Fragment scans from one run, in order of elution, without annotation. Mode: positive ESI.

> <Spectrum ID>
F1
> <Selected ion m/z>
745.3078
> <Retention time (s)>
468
m/z | Rel. Int. %
----- | -----
137.060 | 37
151.076 | 15
175.077 | 43
176.077 | 5
187.076 | 9
189.090 | 50
190.096 | 7
201.094 | 18
203.104 | 7
205.087 | 49
206.089 | 7
217.088 | 5
219.103 | 43
220.105 | 7
231.099 | 22
235.098 | 62
236.102 | 8
249.112 | 71
250.116 | 14
284.103 | 14
285.112 | 18
305.115 | 4
325.144 | 11
337.143 | 41
338.152 | 13
355.154 | 100
356.156 | 25
357.169 | 3

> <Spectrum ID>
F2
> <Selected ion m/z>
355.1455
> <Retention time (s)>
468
m/z | Rel. Int. %
----- | -----
136.051 | 11
137.061 | 100
138.064 | 10
151.076 | 31
172.090 | 15
175.078 | 11
188.083 | 18
189.089 | 19
201.092 | 54
231.104 | 25
254.092 | 47
262.098 | 12
269.084 | 28
270.088 | 26
274.099 | 14
277.120 | 12
284.105 | 81
285.111 | 40
290.092 | 13
291.103 | 30
293.122 | 10
297.115 | 18
305.118 | 33
306.126 | 46
307.106 | 19
310.117 | 15
322.120 | 33
337.148 | 18

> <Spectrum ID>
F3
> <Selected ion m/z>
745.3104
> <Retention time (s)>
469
m/z | Rel. Int. %
----- | -----
137.060 | 30
151.076 | 17
167.069 | 4
175.075 | 47
176.077 | 4
187.073 | 6
189.091 | 52
190.093 | 7
201.092 | 14
205.086 | 46
206.088 | 6
217.088 | 5
219.103 | 37
220.107 | 6
231.104 | 14
235.097 | 73
236.100 | 8
249.113 | 70
250.113 | 9
284.107 | 12
285.118 | 11
286.126 | 4
325.143 | 14
337.146 | 36
338.147 | 7
355.153 | 100
356.156 | 31
373.160 | 4

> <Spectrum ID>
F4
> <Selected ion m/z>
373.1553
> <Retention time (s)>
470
m/z | Rel. Int. %
----- | -----
136.053 | 12
137.061 | 56
138.063 | 8
151.075 | 38
175.080 | 10
177.090 | 10
189.089 | 17
201.092 | 22
203.112 | 9
231.101 | 11
262.096 | 7
269.081 | 22
274.102 | 8
277.119 | 10
284.105 | 100
285.110 | 34
286.111 | 10
291.098 | 11
294.129 | 9
295.131 | 7
297.120 | 11
305.114 | 26
306.127 | 33
310.115 | 11
322.123 | 8
325.142 | 17
326.144 | 7
337.139 | 28

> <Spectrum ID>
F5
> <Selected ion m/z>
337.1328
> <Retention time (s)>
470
m/z | Rel. Int. %
----- | -----
71.045 | 7
81.032 | 8
109.036 | 7
145.029 | 30
149.060 | 9
153.091 | 6
177.053 | 100
263.110 | 5
274.100 | 8
275.105 | 8
284.097 | 6
290.098 | 7
291.100 | 30
292.121 | 6
305.117 | 15
306.124 | 16
307.103 | 20
321.083 | 12
322.122 | 12

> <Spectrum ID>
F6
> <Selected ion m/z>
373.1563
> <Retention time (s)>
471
m/z | Rel. Int. %
----- | -----
136.058 | 8
137.061 | 64
138.064 | 9
151.073 | 29
188.091 | 8
189.091 | 11
201.090 | 23
203.109 | 7
231.100 | 11
253.087 | 8
254.092 | 12
269.083 | 17
270.087 | 10
274.089 | 9
277.125 | 8
284.102 | 100
285.106 | 35
291.091 | 9
293.116 | 8
297.113 | 13
305.113 | 19
306.124 | 27
307.132 | 9
310.120 | 14
311.126 | 10
322.121 | 12
325.139 | 13
337.137 | 15

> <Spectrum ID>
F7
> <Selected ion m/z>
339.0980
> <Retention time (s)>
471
m/z | Rel. Int. %
----- | -----
81.035 | 7
109.027 | 12
117.032 | 7
119.050 | 5
145.026 | 32
177.054 | 100
178.052 | 10
187.076 | 5
263.109 | 8
306.130 | 11
307.138 | 5

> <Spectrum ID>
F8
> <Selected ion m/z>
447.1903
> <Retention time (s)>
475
m/z | Rel. Int. %
----- | -----
93.070 | 3
121.099 | 3
149.096 | 100
150.100 | 16
167.105 | 12
168.107 | 3
293.137 | 13
294.145 | 4
311.149 | 14
312.161 | 3

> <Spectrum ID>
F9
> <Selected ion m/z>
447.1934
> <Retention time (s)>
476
m/z | Rel. Int. %
----- | -----
121.101 | 4
149.096 | 100
150.098 | 12
167.105 | 11
293.139 | 19
294.139 | 2
311.150 | 13
312.149 | 3

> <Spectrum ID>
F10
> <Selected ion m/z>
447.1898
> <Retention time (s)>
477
m/z | Rel. Int. %
----- | -----
127.039 | 2
149.096 | 100
150.098 | 9
167.108 | 10
293.138 | 12
311.145 | 11
312.145 | 3

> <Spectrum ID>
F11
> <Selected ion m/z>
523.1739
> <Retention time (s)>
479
m/z | Rel. Int. %
----- | -----
123.122 | 5
163.040 | 100
164.041 | 12
164.080 | 8
177.057 | 19
181.054 | 8
181.085 | 7
181.123 | 6
307.078 | 12
325.095 | 25
489.370 | 5

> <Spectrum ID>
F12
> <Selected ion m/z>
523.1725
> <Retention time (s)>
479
m/z | Rel. Int. %
----- | -----
159.039 | 4
163.038 | 100
164.043 | 9
165.045 | 3
177.054 | 14
181.080 | 7
182.047 | 4
191.071 | 4
306.096 | 4
307.082 | 4
307.124 | 6
325.092 | 12
340.141 | 3

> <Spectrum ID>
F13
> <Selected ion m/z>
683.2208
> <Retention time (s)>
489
m/z | Rel. Int. %
----- | -----
127.035 | 2
137.061 | 4
163.039 | 100
164.042 | 13
165.039 | 3
181.052 | 6
307.076 | 8
323.133 | 3
325.092 | 17
326.093 | 5
341.145 | 4

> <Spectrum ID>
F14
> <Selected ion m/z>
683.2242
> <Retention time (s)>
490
m/z | Rel. Int. %
----- | -----
137.060 | 5
138.066 | 2
151.074 | 3
163.039 | 100
163.104 | 3
164.042 | 12
165.048 | 4
175.076 | 2
181.049 | 5
203.072 | 3
217.084 | 2
307.082 | 4
308.083 | 2
323.127 | 5
325.093 | 18
326.106 | 4
341.135 | 5

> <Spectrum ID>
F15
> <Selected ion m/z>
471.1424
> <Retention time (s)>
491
m/z | Rel. Int. %
----- | -----
71.049 | 20
85.029 | 31
86.037 | 4
103.040 | 6
109.030 | 6
111.049 | 4
117.036 | 5
129.055 | 29
147.065 | 11
163.038 | 100
164.044 | 17
165.051 | 5
177.052 | 8
247.056 | 7
273.089 | 5
325.089 | 13
442.869 | 5

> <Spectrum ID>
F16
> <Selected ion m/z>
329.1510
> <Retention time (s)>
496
m/z | Rel. Int. %
----- | -----
59.053 | 4
69.034 | 8
71.051 | 4
77.038 | 5
79.055 | 10
81.031 | 8
81.070 | 25
85.027 | 16
93.038 | 11
93.069 | 29
97.027 | 16
99.050 | 5
109.030 | 9
111.045 | 17
121.100 | 29
122.104 | 5
123.115 | 7
125.063 | 5
126.085 | 5
127.039 | 5
131.082 | 4
139.113 | 6
149.097 | 100
149.148 | 6
150.098 | 9
167.106 | 14
168.115 | 5
293.147 | 6

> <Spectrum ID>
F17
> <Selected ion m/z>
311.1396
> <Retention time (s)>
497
m/z | Rel. Int. %
----- | -----
67.059 | 4
69.033 | 17
79.054 | 30
81.032 | 16
81.067 | 9
82.036 | 4
85.027 | 10
91.054 | 11
93.034 | 10
93.069 | 80
94.078 | 6
97.029 | 7
105.049 | 7
105.069 | 7
107.046 | 5
109.027 | 5
109.069 | 5
111.044 | 9
121.102 | 51
122.105 | 8
127.037 | 13
131.083 | 7
147.044 | 8
148.075 | 5
149.096 | 100
150.098 | 22
167.113 | 11
168.111 | 5

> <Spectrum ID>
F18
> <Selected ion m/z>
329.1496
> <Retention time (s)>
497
m/z | Rel. Int. %
----- | -----
69.033 | 8
71.054 | 3
77.038 | 3
79.053 | 12
81.033 | 9
81.070 | 33
85.028 | 17
91.055 | 4
93.033 | 8
93.069 | 29
94.079 | 3
97.031 | 9
98.029 | 4
99.044 | 5
107.049 | 3
109.027 | 5
111.046 | 9
121.101 | 43
123.126 | 4
125.059 | 3
127.036 | 10
131.082 | 5
139.134 | 3
149.097 | 100
150.098 | 9
167.108 | 14
168.111 | 3
293.137 | 9

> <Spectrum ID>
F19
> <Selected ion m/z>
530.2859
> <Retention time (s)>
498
m/z | Rel. Int. %
----- | -----
81.069 | 14
93.072 | 5
97.026 | 5
111.058 | 4
121.101 | 11
123.108 | 3
127.040 | 5
139.113 | 8
145.048 | 9
149.096 | 100
150.102 | 14
167.107 | 99
168.113 | 10
293.140 | 15
293.307 | 4
294.142 | 3
311.148 | 63
312.154 | 11
321.116 | 4
329.157 | 74
330.164 | 17

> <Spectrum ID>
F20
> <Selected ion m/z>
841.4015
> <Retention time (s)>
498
m/z | Rel. Int. %
----- | -----
121.099 | 5
144.906 | 4
149.095 | 32
150.099 | 5
167.106 | 25
275.126 | 11
293.137 | 11
311.146 | 100
312.158 | 14
313.146 | 5
329.160 | 36
330.157 | 7
347.166 | 9
419.169 | 4
459.240 | 7
460.243 | 5
567.307 | 6
577.946 | 5
585.254 | 6
585.377 | 6
603.301 | 7
621.291 | 29
621.450 | 5
622.301 | 14
622.465 | 4
639.309 | 9
641.356 | 6
716.383 | 4

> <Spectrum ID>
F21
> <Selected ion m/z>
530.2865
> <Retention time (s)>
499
m/z | Rel. Int. %
----- | -----
59.053 | 3
81.071 | 11
93.073 | 4
97.028 | 6
121.100 | 12
127.038 | 6
139.111 | 7
145.046 | 6
149.096 | 100
150.099 | 12
167.106 | 83
168.112 | 7
177.041 | 3
293.137 | 26
294.144 | 7
311.150 | 48
312.156 | 9
329.158 | 66
330.168 | 11
423.105 | 3

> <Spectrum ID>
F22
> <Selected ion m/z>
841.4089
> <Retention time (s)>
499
m/z | Rel. Int. %
----- | -----
127.038 | 5
127.065 | 4
149.096 | 42
149.139 | 4
150.102 | 4
167.106 | 21
275.129 | 21
276.136 | 5
293.142 | 13
311.151 | 100
312.154 | 24
313.165 | 6
329.159 | 66
330.166 | 5
419.169 | 6
459.236 | 7
477.242 | 8
495.311 | 5
585.259 | 10
603.279 | 11
604.296 | 4
621.287 | 27
622.298 | 11
623.343 | 5
639.300 | 20
640.306 | 6
641.362 | 4
657.304 | 7

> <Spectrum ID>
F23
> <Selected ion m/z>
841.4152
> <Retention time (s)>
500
m/z | Rel. Int. %
----- | -----
149.098 | 28
150.101 | 6
167.105 | 17
275.128 | 15
293.137 | 12
294.167 | 4
311.150 | 100
312.153 | 27
317.039 | 4
329.167 | 40
330.170 | 11
347.168 | 11
419.172 | 6
459.245 | 7
477.241 | 7
585.288 | 7
586.285 | 5
603.333 | 11
605.310 | 6
621.286 | 25
621.356 | 15
621.444 | 5
622.292 | 15
622.390 | 8
639.296 | 11
639.370 | 7
657.315 | 5
658.299 | 5

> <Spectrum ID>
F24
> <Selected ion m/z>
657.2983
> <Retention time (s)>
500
m/z | Rel. Int. %
----- | -----
81.069 | 6
109.028 | 6
149.097 | 100
167.107 | 43
275.125 | 10
276.141 | 6
293.134 | 15
294.120 | 5
294.223 | 5
295.132 | 5
311.149 | 95
312.146 | 9
329.168 | 18
330.165 | 12
330.227 | 7
455.239 | 6
459.247 | 10
477.271 | 6
621.287 | 5
622.299 | 5

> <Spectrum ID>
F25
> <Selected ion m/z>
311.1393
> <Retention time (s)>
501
m/z | Rel. Int. %
----- | -----
67.056 | 4
69.035 | 13
77.038 | 6
79.054 | 27
81.032 | 10
85.030 | 9
91.054 | 11
93.044 | 3
93.070 | 84
94.071 | 6
97.028 | 15
97.062 | 3
105.069 | 6
107.049 | 8
107.086 | 6
109.029 | 5
111.044 | 7
121.102 | 43
125.059 | 4
127.040 | 6
131.084 | 9
145.048 | 4
149.097 | 100
150.099 | 13
151.106 | 4
167.106 | 10
168.112 | 3
293.142 | 4

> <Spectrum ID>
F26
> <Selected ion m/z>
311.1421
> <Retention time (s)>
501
m/z | Rel. Int. %
----- | -----
69.033 | 11
77.036 | 7
79.053 | 22
80.056 | 5
81.034 | 7
81.073 | 5
85.029 | 17
91.053 | 4
93.034 | 5
93.071 | 71
94.072 | 6
97.028 | 15
105.072 | 7
107.051 | 4
109.029 | 3
111.048 | 9
119.100 | 8
121.067 | 5
121.103 | 44
122.101 | 7
125.059 | 3
127.039 | 6
131.087 | 3
149.096 | 100
150.101 | 11
167.107 | 9
293.135 | 4

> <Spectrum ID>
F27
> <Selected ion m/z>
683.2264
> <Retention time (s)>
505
m/z | Rel. Int. %
----- | -----
137.060 | 4
163.040 | 100
164.045 | 11
175.076 | 4
181.052 | 12
307.078 | 7
307.130 | 6
323.124 | 5
325.095 | 23
326.103 | 6
341.150 | 5
357.138 | 11
358.136 | 3

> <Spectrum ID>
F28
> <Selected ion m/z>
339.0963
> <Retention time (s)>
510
m/z | Rel. Int. %
----- | -----
81.033 | 8
85.031 | 6
109.021 | 7
137.054 | 12
145.028 | 24
146.038 | 10
175.082 | 6
177.055 | 100
178.052 | 20
201.175 | 5
321.088 | 5

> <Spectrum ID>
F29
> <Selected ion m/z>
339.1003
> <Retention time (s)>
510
m/z | Rel. Int. %
----- | -----
81.034 | 7
85.020 | 7
97.028 | 6
109.029 | 7
137.061 | 7
145.029 | 44
146.032 | 5
149.065 | 7
177.055 | 100
178.058 | 19
321.075 | 5

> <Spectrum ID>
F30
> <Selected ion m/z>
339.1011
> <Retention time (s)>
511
m/z | Rel. Int. %
----- | -----
81.037 | 9
85.030 | 9
109.027 | 5
117.031 | 10
127.039 | 5
137.061 | 5
145.034 | 27
149.063 | 5
150.087 | 6
151.081 | 5
177.055 | 100
178.059 | 8
187.066 | 9
195.052 | 5
217.105 | 5

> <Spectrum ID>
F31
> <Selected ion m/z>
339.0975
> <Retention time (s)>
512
m/z | Rel. Int. %
----- | -----
81.035 | 13
97.036 | 6
117.046 | 9
137.060 | 6
145.028 | 45
146.037 | 5
177.055 | 100
178.063 | 12
187.073 | 7
239.072 | 6
270.143 | 8
279.091 | 4

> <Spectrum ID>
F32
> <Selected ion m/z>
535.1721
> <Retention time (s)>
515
m/z | Rel. Int. %
----- | -----
145.030 | 2
177.055 | 100
178.060 | 11
179.068 | 6
321.095 | 9
339.106 | 14
340.115 | 2

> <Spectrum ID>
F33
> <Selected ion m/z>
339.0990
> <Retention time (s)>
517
m/z | Rel. Int. %
----- | -----
69.031 | 10
81.032 | 13
85.030 | 11
89.041 | 5
109.032 | 9
137.067 | 6
145.029 | 34
158.961 | 7
177.055 | 100
178.055 | 9
195.067 | 8
268.094 | 5

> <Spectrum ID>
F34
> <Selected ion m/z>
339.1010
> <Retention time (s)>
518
m/z | Rel. Int. %
----- | -----
81.033 | 9
85.028 | 10
99.044 | 12
109.034 | 6
117.030 | 5
135.054 | 6
137.060 | 6
145.028 | 48
146.037 | 6
177.055 | 100
178.055 | 7
239.068 | 6
279.104 | 7
321.095 | 6

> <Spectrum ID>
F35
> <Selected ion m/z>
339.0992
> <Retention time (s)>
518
m/z | Rel. Int. %
----- | -----
69.033 | 12
81.034 | 14
85.031 | 9
99.046 | 7
118.035 | 9
130.063 | 7
137.060 | 16
145.029 | 38
151.091 | 5
177.054 | 100
178.055 | 20
195.057 | 8
236.094 | 6
291.081 | 7
321.099 | 8

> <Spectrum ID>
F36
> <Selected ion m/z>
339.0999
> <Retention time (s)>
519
m/z | Rel. Int. %
----- | -----
81.031 | 12
85.027 | 4
109.029 | 6
117.031 | 5
145.026 | 30
151.076 | 5
177.053 | 100
178.058 | 12
207.000 | 4
261.130 | 5
271.163 | 4
276.113 | 4
321.105 | 5

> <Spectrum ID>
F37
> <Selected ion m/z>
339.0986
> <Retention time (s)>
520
m/z | Rel. Int. %
----- | -----
81.034 | 6
85.027 | 7
109.064 | 5
145.031 | 25
146.022 | 7
149.057 | 5
163.031 | 8
177.055 | 100
178.057 | 13
195.015 | 5
292.108 | 6
321.094 | 5

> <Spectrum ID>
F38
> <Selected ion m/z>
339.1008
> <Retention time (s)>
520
m/z | Rel. Int. %
----- | -----
81.030 | 11
117.039 | 13
127.034 | 6
137.058 | 5
145.029 | 33
149.066 | 8
177.056 | 100
178.056 | 11

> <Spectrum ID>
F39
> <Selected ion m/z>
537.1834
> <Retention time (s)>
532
m/z | Rel. Int. %
----- | -----
177.055 | 100
178.057 | 15
181.085 | 8
321.097 | 16
339.129 | 12
367.186 | 4

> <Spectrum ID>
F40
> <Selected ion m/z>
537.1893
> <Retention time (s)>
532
m/z | Rel. Int. %
----- | -----
177.054 | 100
178.058 | 11
181.089 | 6
182.139 | 3
321.097 | 6
339.105 | 17
340.114 | 3

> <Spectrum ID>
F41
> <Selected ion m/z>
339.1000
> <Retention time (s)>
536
m/z | Rel. Int. %
----- | -----
69.040 | 5
85.028 | 7
109.035 | 4
117.035 | 8
121.073 | 6
137.059 | 11
145.028 | 27
146.034 | 9
149.097 | 4
177.056 | 100
178.057 | 9

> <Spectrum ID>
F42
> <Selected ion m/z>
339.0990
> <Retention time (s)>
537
m/z | Rel. Int. %
----- | -----
69.032 | 5
81.032 | 7
85.028 | 4
97.028 | 3
99.041 | 4
109.028 | 6
117.035 | 5
137.063 | 4
145.029 | 33
146.036 | 5
149.065 | 3
177.056 | 100
178.061 | 10
187.068 | 2
195.064 | 4
256.080 | 3
291.096 | 3
321.095 | 3

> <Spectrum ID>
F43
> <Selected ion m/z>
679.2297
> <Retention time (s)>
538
m/z | Rel. Int. %
----- | -----
137.063 | 7
177.054 | 100
178.059 | 26
189.077 | 5
201.086 | 6
309.119 | 7
325.139 | 6
325.175 | 10
339.112 | 13
339.180 | 5
341.150 | 9
393.125 | 6
614.809 | 5

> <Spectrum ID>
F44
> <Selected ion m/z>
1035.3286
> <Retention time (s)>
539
m/z | Rel. Int. %
----- | -----
145.022 | 4
177.053 | 100
178.063 | 16
195.066 | 13
303.079 | 12
321.088 | 5
339.107 | 47
340.103 | 7
340.149 | 4
340.215 | 5
341.137 | 8
499.182 | 6
515.152 | 7
533.408 | 4
550.295 | 6
677.202 | 6
677.359 | 5
679.251 | 6
679.499 | 4

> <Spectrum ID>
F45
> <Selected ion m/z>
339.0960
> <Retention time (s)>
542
m/z | Rel. Int. %
----- | -----
69.032 | 8
81.035 | 18
82.049 | 5
85.036 | 4
93.070 | 4
99.039 | 4
109.027 | 3
117.034 | 6
121.100 | 5
137.060 | 8
145.029 | 40
146.034 | 5
149.058 | 5
149.096 | 16
150.100 | 5
177.054 | 100
177.109 | 5
178.058 | 18
195.067 | 4
269.139 | 4
291.095 | 5
291.150 | 4
321.062 | 5
321.113 | 3

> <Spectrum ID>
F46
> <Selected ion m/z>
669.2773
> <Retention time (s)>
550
m/z | Rel. Int. %
----- | -----
85.028 | 3
121.101 | 4
137.061 | 22
138.065 | 3
147.044 | 51
148.045 | 9
149.050 | 5
149.097 | 100
150.100 | 11
165.056 | 6
167.108 | 24
177.061 | 3
187.076 | 4
201.089 | 4
271.094 | 3
291.108 | 6
293.138 | 13
309.100 | 10
309.129 | 8
311.148 | 39
312.150 | 5
323.132 | 6
325.147 | 11
326.158 | 4
327.145 | 12
327.193 | 6
328.161 | 3
341.137 | 12

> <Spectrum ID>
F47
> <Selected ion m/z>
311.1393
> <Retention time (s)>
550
m/z | Rel. Int. %
----- | -----
67.052 | 10
69.033 | 11
77.037 | 7
79.055 | 29
81.036 | 13
85.029 | 26
91.054 | 9
93.033 | 8
93.072 | 56
97.028 | 17
97.066 | 7
105.071 | 5
107.084 | 8
109.030 | 7
111.046 | 18
121.101 | 52
131.086 | 15
137.055 | 9
147.040 | 10
148.046 | 6
149.096 | 100
150.099 | 6
167.111 | 10
221.121 | 6
293.139 | 6

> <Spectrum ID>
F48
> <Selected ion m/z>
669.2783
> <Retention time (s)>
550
m/z | Rel. Int. %
----- | -----
81.071 | 3
127.040 | 3
137.059 | 15
147.045 | 21
148.047 | 5
149.096 | 100
150.100 | 9
151.072 | 5
165.051 | 3
167.106 | 22
168.107 | 4
175.073 | 3
187.081 | 3
201.093 | 5
205.085 | 3
219.106 | 3
271.101 | 3
293.139 | 10
309.101 | 5
311.146 | 36
312.156 | 8
323.126 | 7
325.144 | 16
326.144 | 3
327.142 | 10
327.200 | 3
328.158 | 3
341.138 | 12

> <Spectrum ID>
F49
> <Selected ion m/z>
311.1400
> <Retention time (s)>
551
m/z | Rel. Int. %
----- | -----
67.059 | 5
69.037 | 5
71.049 | 5
79.053 | 36
80.062 | 4
81.035 | 17
81.073 | 4
85.029 | 9
91.056 | 7
93.033 | 6
93.071 | 49
94.069 | 8
97.029 | 7
105.068 | 11
109.028 | 5
111.045 | 7
121.102 | 33
122.103 | 5
125.063 | 4
127.039 | 6
131.084 | 6
147.043 | 8
149.097 | 100
150.101 | 11
167.109 | 17
187.092 | 4
219.083 | 4

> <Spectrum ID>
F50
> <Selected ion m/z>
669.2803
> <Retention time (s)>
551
m/z | Rel. Int. %
----- | -----
93.071 | 2
121.102 | 3
137.060 | 19
147.045 | 11
148.045 | 3
149.096 | 100
150.099 | 14
167.108 | 18
168.107 | 4
175.081 | 3
187.077 | 2
201.090 | 2
219.104 | 2
271.101 | 3
293.140 | 10
309.092 | 3
309.129 | 3
311.149 | 40
312.152 | 6
323.129 | 6
325.142 | 16
326.149 | 3
327.143 | 13
329.163 | 2
341.138 | 13
342.140 | 4

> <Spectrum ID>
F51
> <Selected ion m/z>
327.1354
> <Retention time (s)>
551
m/z | Rel. Int. %
----- | -----
79.054 | 9
81.038 | 5
81.069 | 7
85.027 | 5
93.034 | 4
93.070 | 18
94.073 | 5
95.088 | 3
97.028 | 4
107.052 | 3
111.045 | 8
121.101 | 22
122.108 | 3
131.111 | 3
149.098 | 100
150.102 | 4
163.122 | 4
167.104 | 6
237.121 | 3
293.134 | 7

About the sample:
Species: Eremophila maculata
MS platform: micrOTOF-Q II
Preparation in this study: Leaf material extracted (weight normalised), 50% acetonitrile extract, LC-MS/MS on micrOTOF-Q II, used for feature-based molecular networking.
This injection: setting: eremean; phylogenetic clade: h; material: leaf extract
Title: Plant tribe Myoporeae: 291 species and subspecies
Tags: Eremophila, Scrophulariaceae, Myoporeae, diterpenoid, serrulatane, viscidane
